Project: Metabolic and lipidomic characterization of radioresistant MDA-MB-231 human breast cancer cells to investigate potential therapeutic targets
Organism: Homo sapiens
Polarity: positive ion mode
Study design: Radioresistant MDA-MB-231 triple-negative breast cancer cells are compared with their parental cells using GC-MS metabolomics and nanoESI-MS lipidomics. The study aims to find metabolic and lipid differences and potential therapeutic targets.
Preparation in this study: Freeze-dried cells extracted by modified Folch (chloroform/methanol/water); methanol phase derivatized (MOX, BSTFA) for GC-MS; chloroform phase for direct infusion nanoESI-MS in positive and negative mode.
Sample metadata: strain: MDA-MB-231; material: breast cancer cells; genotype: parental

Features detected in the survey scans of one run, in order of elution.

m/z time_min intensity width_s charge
958.3 0.10 1.4e4 2 -
550.9 0.10 1.3e4 1 -
724.4 0.10 1.3e4 1 -
598.2 0.10 1.3e4 1 -
642.3 0.10 1.2e4 4 -
686.2 0.10 1.2e4 1 -
1051.7 0.10 1.1e4 1 -
580.7 0.10 1.1e4 2 -
1053.7 0.10 1.1e4 1 -
1025.6 0.10 1.0e4 2 -
575.3 0.10 1.0e4 1 -
934.0 0.10 9.3e3 1 -
639.4 0.10 2.0e4 6 -
791.2 0.10 1.6e4 6 -
746.1 0.10 1.3e4 2 -
1036.7 0.10 1.3e4 1 -
629.2 0.10 1.2e4 1 -
932.4 0.10 1.2e4 2 -
688.3 0.10 1.2e4 1 -
606.2 0.10 1.1e4 1 -
1061.1 0.10 1.1e4 1 -
1101.0 0.10 1.1e4 1 -
676.1 0.10 1.0e4 1 -
633.8 0.10 1.0e4 2 -
897.8 0.10 9.7e3 2 -
766.6 0.10 1.5e4 4 -
752.4 0.10 1.4e4 5 1
943.6 0.10 1.4e4 1 -
687.1 0.10 1.4e4 5 -
778.1 0.10 1.3e4 7 -
1015.7 0.10 1.1e4 1 -
778.0 0.10 1.1e4 1 -
676.7 0.10 1.1e4 1 -
976.2 0.10 1.1e4 2 -
1007.2 0.10 9.9e3 1 -
655.0 0.10 9.3e3 1 -
642.7 0.10 1.4e4 1 -
684.5 0.10 1.3e4 2 -
585.5 0.10 1.3e4 1 -
1128.7 0.10 1.1e4 1 -
1102.4 0.10 1.1e4 1 -
688.7 0.10 1.1e4 1 -
838.1 0.10 9.6e3 1 -
1089.1 0.10 9.3e3 2 -
833.3 0.10 1.9e4 8 -
730.5 0.10 1.8e4 8 -
986.4 0.10 1.6e4 7 -
563.7 0.10 1.3e4 2 -
846.5 0.10 1.3e4 2 -
811.0 0.10 1.3e4 1 -
537.2 0.10 1.3e4 4 -
1072.7 0.10 1.2e4 1 -
685.7 0.10 1.2e4 5 -
638.8 0.10 1.2e4 1 -
632.4 0.10 1.2e4 3 -
1041.0 0.10 1.2e4 7 -
1042.8 0.10 1.2e4 3 -
905.2 0.10 1.0e4 1 -
984.9 0.10 1.0e4 1 -
484.9 0.10 9.6e3 1 -
1035.5 0.11 1.8e4 5 -
837.5 0.11 1.6e4 6 -
598.3 0.11 1.5e4 2 -
849.5 0.11 1.2e4 1 -
522.9 0.11 1.2e4 1 -
1058.9 0.11 1.1e4 2 -
749.2 0.11 1.0e4 1 -
1084.4 0.11 9.9e3 2 -
735.4 0.11 2.1e4 5 -
532.4 0.11 2.1e4 1 -
975.8 0.11 1.9e4 2 -
614.5 0.11 1.6e4 8 -
613.5 0.11 1.4e4 1 -
615.6 0.11 1.4e4 3 -
566.9 0.11 1.3e4 1 -
680.2 0.11 1.3e4 7 -
795.2 0.11 1.1e4 2 -
1069.3 0.11 1.1e4 1 -
701.9 0.11 1.1e4 1 -
1128.0 0.11 9.8e3 2 -
703.4 0.11 1.9e4 4 -
1043.6 0.11 1.6e4 4 -
600.7 0.11 1.6e4 12 -
1056.1 0.11 1.5e4 2 -
1068.8 0.11 1.4e4 2 -
811.6 0.11 1.4e4 1 -
575.6 0.11 1.3e4 8 -
930.3 0.11 9.9e3 1 -
813.4 0.11 1.7e4 7 -
684.1 0.11 1.7e4 5 -
677.1 0.11 1.7e4 5 -
1040.4 0.11 1.6e4 2 -
944.0 0.11 1.5e4 4 -
627.4 0.11 1.5e4 1 -
1027.0 0.11 1.4e4 1 -
1055.6 0.11 1.4e4 2 -
504.4 0.11 1.2e4 1 -
1043.4 0.11 1.1e4 1 -
745.4 0.11 1.1e4 3 -
1097.5 0.11 1.1e4 2 -
